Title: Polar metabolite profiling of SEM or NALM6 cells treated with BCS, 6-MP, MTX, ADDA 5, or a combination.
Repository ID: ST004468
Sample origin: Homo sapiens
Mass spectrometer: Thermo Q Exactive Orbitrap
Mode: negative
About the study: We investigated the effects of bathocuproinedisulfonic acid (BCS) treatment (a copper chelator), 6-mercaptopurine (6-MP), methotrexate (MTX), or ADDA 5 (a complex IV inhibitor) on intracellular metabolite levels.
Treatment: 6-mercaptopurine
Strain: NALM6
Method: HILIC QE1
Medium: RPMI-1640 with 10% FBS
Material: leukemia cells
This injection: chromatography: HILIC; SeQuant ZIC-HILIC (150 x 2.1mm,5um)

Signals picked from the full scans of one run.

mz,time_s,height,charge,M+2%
339.058,547,1.5e6,1,-
385.063,547,1.4e6,1,-
277.057,547,1.4e6,-,-
405.030,547,1.3e6,1,39
341.073,547,1.3e6,1,-
166.044,547,1.2e6,-,-
161.009,547,1.2e6,-,-
443.015,547,1.2e6,-,-
138.986,547,1.1e6,-,-
343.029,547,1.0e6,-,-
281.028,547,1.0e6,-,-
217.016,547,1.0e6,-,-
313.045,547,9.4e5,-,-
207.015,547,8.8e5,-,-
425.039,547,8.7e5,-,-
318.095,547,8.6e5,-,-
193.035,547,8.6e5,-,-
152.981,547,8.3e5,-,-
441.051,547,7.8e5,1,-
147.035,547,7.3e5,-,-
98.025,547,7.1e5,-,-
189.004,547,7.1e5,-,-
140.035,547,7.0e5,-,-
265.057,547,7.0e5,-,-
361.040,547,6.9e5,1,86
382.081,547,6.8e5,-,-
113.025,547,6.8e5,-,-
86.025,547,6.7e5,-,-
191.029,547,6.5e5,-,-
294.084,547,6.4e5,1,-
129.024,547,6.4e5,-,-
366.067,547,6.3e5,-,-
135.057,547,6.3e5,-,-
566.114,547,6.0e5,1,-
153.031,547,5.9e5,-,-
599.021,547,5.4e5,-,-
245.972,547,5.2e5,-,-
251.018,547,5.2e5,-,-
347.043,547,5.1e5,-,-
172.958,547,5.0e5,-,-
381.049,547,4.9e5,-,-
323.029,547,4.8e5,-,-
299.039,547,4.7e5,-,-
465.089,547,4.6e5,-,-
153.020,547,4.6e5,-,-
300.506,547,4.6e5,-,-
217.035,547,4.5e5,-,-
208.046,547,4.5e5,-,-
311.063,547,4.5e5,-,-
365.054,547,4.5e5,-,-
174.017,552,5.3e6,-,-
128.012,552,2.3e6,-,-
76.988,552,1.0e6,-,-
100.017,552,8.2e5,-,-
113.996,552,6.5e5,-,-
99.033,552,5.9e5,-,-
129.030,552,5.5e5,-,-
89.024,555,4.3e6,-,-
426.058,555,4.0e6,-,-
71.014,555,4.0e6,-,-
306.986,555,3.5e6,1,8
257.982,555,2.6e6,1,16
367.053,555,2.6e6,-,-
425.004,555,2.4e6,1,-
339.960,555,2.4e6,1,-
130.999,555,2.2e6,-,-
341.975,555,1.9e6,1,10
119.035,555,1.7e6,-,-
423.040,555,1.6e6,-,-
426.023,555,1.4e6,-,-
443.015,555,1.2e6,1,-
302.052,555,1.2e6,-,-
341.073,555,1.2e6,-,-
73.030,555,1.2e6,-,-
361.019,555,1.1e6,-,-
294.084,555,1.1e6,1,-
277.057,555,1.0e6,1,-
385.064,555,9.9e5,1,-
599.021,555,9.7e5,1,4
405.030,555,9.6e5,-,-
441.051,555,9.5e5,1,-
343.029,555,9.3e5,-,-
281.028,555,8.9e5,1,-
366.068,555,8.8e5,-,-
303.036,555,8.8e5,2,-
86.001,555,8.4e5,-,-
249.062,555,8.4e5,-,-
217.016,555,8.0e5,-,-
502.982,555,7.7e5,1,-
320.063,555,7.6e5,1,-
617.031,555,7.0e5,1,7
361.040,555,6.9e5,1,75
381.982,555,6.6e5,-,-
291.084,555,6.4e5,1,-
365.054,555,6.4e5,-,-
274.057,555,6.2e5,1,-
256.047,555,6.1e5,-,-
335.017,555,6.0e5,1,-
253.051,555,5.9e5,-,-
321.047,555,5.9e5,-,-
347.043,555,5.7e5,-,-
339.058,555,5.7e5,1,-
172.025,555,4.9e5,-,-
613.141,555,4.7e5,1,-
251.018,555,4.7e5,-,-
520.992,555,4.5e5,1,-
173.009,557,5.7e6,-,-
144.007,560,5.4e6,-,-
174.017,560,5.3e6,-,-
180.028,560,3.3e6,-,-
128.012,560,2.7e6,-,-
103.004,560,1.7e6,-,-
73.017,560,1.5e6,-,-
76.988,560,1.1e6,-,-
100.017,560,1.0e6,-,-
183.007,560,9.8e5,-,-
99.033,560,9.6e5,-,-
113.996,560,7.5e5,-,-
125.996,560,7.0e5,-,-
145.038,560,6.9e5,-,-
129.030,560,5.0e5,-,-
426.955,563,5.8e6,-,-
504.010,563,5.2e5,1,-
481.040,563,4.7e5,2,-
382.966,563,4.5e5,-,-
294.084,565,1.3e6,-,-
382.063,565,7.2e5,-,-
320.063,565,6.7e5,-,-
338.074,565,5.6e5,-,-
425.039,565,6.4e6,1,-
83.014,565,5.1e6,-,-
164.057,565,3.6e6,-,-
100.041,565,3.1e6,-,-
71.014,565,2.6e6,-,-
257.982,565,2.3e6,-,-
406.032,565,2.3e6,-,-
424.043,565,1.6e6,-,-
106.996,565,1.6e6,-,-
130.999,565,1.4e6,-,-
184.025,565,1.2e6,-,-
227.961,565,1.1e6,-,-
277.018,565,1.0e6,1,-
140.035,565,9.4e5,-,-
166.015,565,7.9e5,-,-
207.051,565,6.5e5,-,-
155.993,565,6.3e5,-,-
86.001,565,6.3e5,-,-
151.051,565,5.8e5,-,-
160.041,565,5.5e5,-,-
440.999,565,5.5e5,1,-
179.046,565,5.1e5,-,-
116.983,565,5.0e5,-,-
169.014,565,4.9e5,-,-
157.014,565,4.8e5,-,-
174.013,565,4.7e5,-,-
142.015,565,4.5e5,-,-
80.965,567,1.5e6,-,-
161.009,567,1.4e6,-,-
73.030,567,1.2e6,-,-
96.970,567,1.2e6,-,-
118.999,567,9.6e5,-,-
112.988,567,9.1e5,-,-
72.993,567,9.0e5,-,-
116.035,567,6.9e5,-,-
76.970,567,4.7e5,-,-
415.037,568,3.4e6,1,4
399.042,568,1.5e6,1,-
417.053,568,8.9e5,1,-
228.997,568,8.3e5,1,-
144.007,571,3.0e6,1,-
422.027,571,2.4e6,-,-
180.028,571,2.1e6,-,-
128.012,571,2.0e6,-,-
76.988,571,1.8e6,-,-
125.996,571,6.2e5,-,-
145.038,571,4.8e5,-,-
382.064,573,5.4e5,-,-
338.074,573,4.7e5,-,-
245.972,576,2.5e6,-,-
96.970,576,1.5e6,-,-
427.959,578,7.7e5,-,-
174.017,580,5.0e6,-,-
150.017,580,5.4e5,-,-
245.972,581,2.1e6,-,-
302.052,581,1.9e6,-,-
294.084,581,7.0e5,-,-
257.982,583,1.8e6,1,-
333.060,583,5.6e5,1,-
94.981,586,6.9e6,-,-
377.018,586,5.3e6,1,4
423.024,586,4.8e6,1,-
306.986,586,4.1e6,-,-
302.052,586,4.0e6,1,3
407.028,586,3.6e6,-,-
101.025,586,3.5e6,1,-
395.028,586,3.1e6,1,-
201.004,586,2.7e6,-,-
99.009,586,2.5e6,-,-
257.982,586,2.4e6,-,-
362.006,586,2.2e6,-,-
368.009,586,2.1e6,-,-
245.972,586,2.0e6,-,-
422.027,586,1.3e6,-,-
227.961,586,1.2e6,-,-
376.022,586,1.1e6,-,-
406.032,586,8.3e5,-,-
294.084,586,7.9e5,-,-
361.023,586,7.1e5,-,-
394.032,586,7.0e5,-,-
379.034,586,6.1e5,1,-
415.038,586,6.1e5,-,-
362.085,586,5.2e5,-,-
228.997,586,5.1e5,-,-
367.053,586,4.9e5,-,-
277.944,586,4.9e5,-,-
305.052,586,4.7e5,-,-
96.970,588,4.4e6,-,-
177.004,589,2.9e6,-,-
71.014,589,6.3e5,-,-
274.026,591,4.7e5,-,-
115.004,591,6.6e6,-,-
319.012,591,5.2e6,1,2
275.022,591,2.0e6,1,-
318.016,591,1.2e6,-,-
333.028,591,1.1e6,1,-
247.027,591,5.2e5,-,-
243.063,593,8.7e5,1,-
161.046,593,8.2e5,-,-
138.020,599,5.4e6,-,-
115.004,599,4.7e6,-,-
273.073,599,3.3e6,1,-
170.994,599,1.8e6,-,-
345.058,599,1.8e6,-,-
335.976,599,1.3e6,1,-
465.089,599,1.1e6,-,-
192.052,599,1.1e6,-,-
321.047,599,9.6e5,1,-
85.005,599,8.1e5,-,-
138.986,599,8.0e5,-,-
172.958,599,7.3e5,-,-
113.025,599,6.0e5,-,-
177.031,599,5.9e5,-,-
198.004,599,5.8e5,-,-
141.019,599,5.7e5,-,-
121.041,599,5.0e5,-,-
200.998,599,4.9e5,-,-
276.988,599,4.7e5,-,-
242.055,599,4.7e5,-,-
135.056,599,4.6e5,-,-
226.036,599,4.4e5,-,-
392.017,601,6.5e6,-,-
349.023,601,6.1e6,1,-
306.986,601,6.1e6,1,10
365.084,601,5.4e6,1,-
182.010,601,5.4e6,1,-
407.028,601,4.6e6,1,3
106.996,601,3.8e6,1,-
257.982,601,3.1e6,1,22
154.015,601,2.6e6,-,-
123.999,601,2.3e6,-,-
425.039,601,2.1e6,1,-
266.089,601,1.9e6,1,-
379.033,601,1.8e6,-,-
381.982,601,1.8e6,1,7
348.026,601,1.7e6,-,-
335.017,601,1.6e6,1,-
351.038,601,1.5e6,-,-
136.040,601,1.5e6,-,-
379.966,601,1.4e6,1,7
338.074,601,1.3e6,1,-
122.025,601,1.3e6,-,-
335.074,601,1.3e6,1,-
406.032,601,1.2e6,-,-
155.993,601,1.2e6,-,-
109.041,601,1.0e6,-,-
321.028,601,9.8e5,-,-
255.233,601,9.3e5,1,-
294.084,601,8.4e5,1,-
228.997,601,7.5e5,-,-
382.966,601,7.3e5,-,-
168.013,601,6.5e5,-,-
229.977,601,6.4e5,-,-
277.038,601,6.2e5,-,-
123.009,601,6.0e5,-,-
277.057,601,5.3e5,-,-
436.976,601,5.2e5,-,-
293.176,601,5.2e5,-,-
279.053,601,5.1e5,-,-
185.987,601,5.0e5,-,-
125.025,601,5.0e5,-,-
348.058,601,4.9e5,-,-
291.084,601,4.9e5,-,-
110.991,601,4.8e5,-,-
435.079,601,4.7e5,1,-
378.037,601,4.7e5,-,-
332.063,601,4.7e5,-,-
409.100,601,4.6e5,-,-
283.265,601,4.5e5,-,-
88.988,604,2.8e6,-,-
80.965,604,1.9e6,-,-
129.031,604,1.1e6,-,-
74.025,604,8.5e5,-,-
86.025,604,8.3e5,-,-
98.025,604,6.3e5,-,-
83.025,604,5.4e5,-,-
306.986,606,2.9e6,1,-
351.038,606,1.9e6,-,-
89.025,606,1.8e6,-,-
72.993,606,1.4e6,-,-
415.037,606,1.4e6,1,-
307.048,606,1.3e6,-,-
135.023,606,1.1e6,-,-
279.053,606,9.9e5,1,-
228.997,606,9.8e5,-,-
112.988,606,7.3e5,-,-
437.019,609,3.7e6,1,5
365.084,609,3.3e6,-,-
255.233,609,9.1e5,1,-
266.089,609,5.8e5,-,-
348.058,609,5.4e5,-,-
306.986,610,5.8e6,1,9
351.038,610,5.7e6,1,-
456.994,610,4.7e6,1,9
379.033,610,4.3e6,1,1
307.048,610,4.0e6,1,-
578.961,610,3.7e6,-,-
279.053,610,2.8e6,-,-
426.955,610,2.7e6,1,-
407.028,610,2.5e6,1,-
138.020,610,2.5e6,-,-
392.016,610,2.3e6,-,-
257.982,610,2.2e6,1,-
458.041,610,1.7e6,1,-
302.052,610,1.7e6,-,-
350.042,610,1.7e6,-,-
506.992,610,1.6e6,-,-
155.000,610,1.6e6,-,-
335.017,610,1.5e6,1,-
157.012,610,1.5e6,-,-
164.057,610,1.4e6,-,-
332.063,610,1.4e6,1,-
228.997,610,1.3e6,1,-
381.982,610,1.2e6,1,-
438.982,610,9.6e5,1,-
349.022,610,9.6e5,1,-
378.037,610,9.6e5,-,-
306.052,610,9.0e5,-,-
310.989,610,8.9e5,-,-
259.985,610,7.8e5,-,-
534.971,610,7.7e5,1,-
426.938,610,7.2e5,-,-
328.031,610,7.2e5,-,-
217.036,610,6.8e5,-,-
239.004,610,6.8e5,-,-
278.057,610,6.7e5,-,-
647.006,610,6.5e5,1,-
382.966,610,6.5e5,-,-
321.028,610,6.2e5,-,-
335.976,610,6.2e5,-,-
364.991,610,6.1e5,-,-
602.988,610,6.0e5,1,-
273.073,610,5.7e5,-,-
161.026,610,5.7e5,-,-
338.074,610,5.5e5,-,-
379.966,610,5.4e5,-,-
367.487,610,5.3e5,1,-
294.084,610,5.2e5,-,-
229.977,610,5.2e5,-,-
549.970,610,4.6e5,1,-
212.075,610,4.4e5,-,-
128.012,612,5.3e5,-,-
307.048,614,2.3e6,1,-
279.053,614,1.9e6,1,-
174.017,614,1.3e6,-,-
282.020,614,8.6e5,-,-
144.006,614,6.2e5,-,-
422.985,614,5.7e5,-,-
239.004,614,5.6e5,-,-
549.970,614,5.5e5,-,-
507.994,614,5.1e5,-,-
139.023,614,4.9e5,-,-
350.976,614,4.8e5,-,-
293.176,614,4.4e5,-,-
306.986,617,4.1e6,1,10
263.476,617,3.3e6,2,-
527.958,617,2.7e6,1,16
302.052,617,1.3e6,1,-
350.042,617,9.4e5,-,-
423.000,617,8.9e5,-,-
402.996,617,8.1e5,1,-
280.029,617,6.6e5,-,-
306.052,617,5.7e5,-,-
392.904,617,5.2e5,-,-
278.057,617,5.0e5,-,-
324.019,617,4.8e5,-,-
264.474,617,4.7e5,-,-
359.966,617,4.5e5,-,-
75.009,620,4.5e6,-,-
111.009,620,2.7e6,-,-
88.988,620,2.5e6,-,-
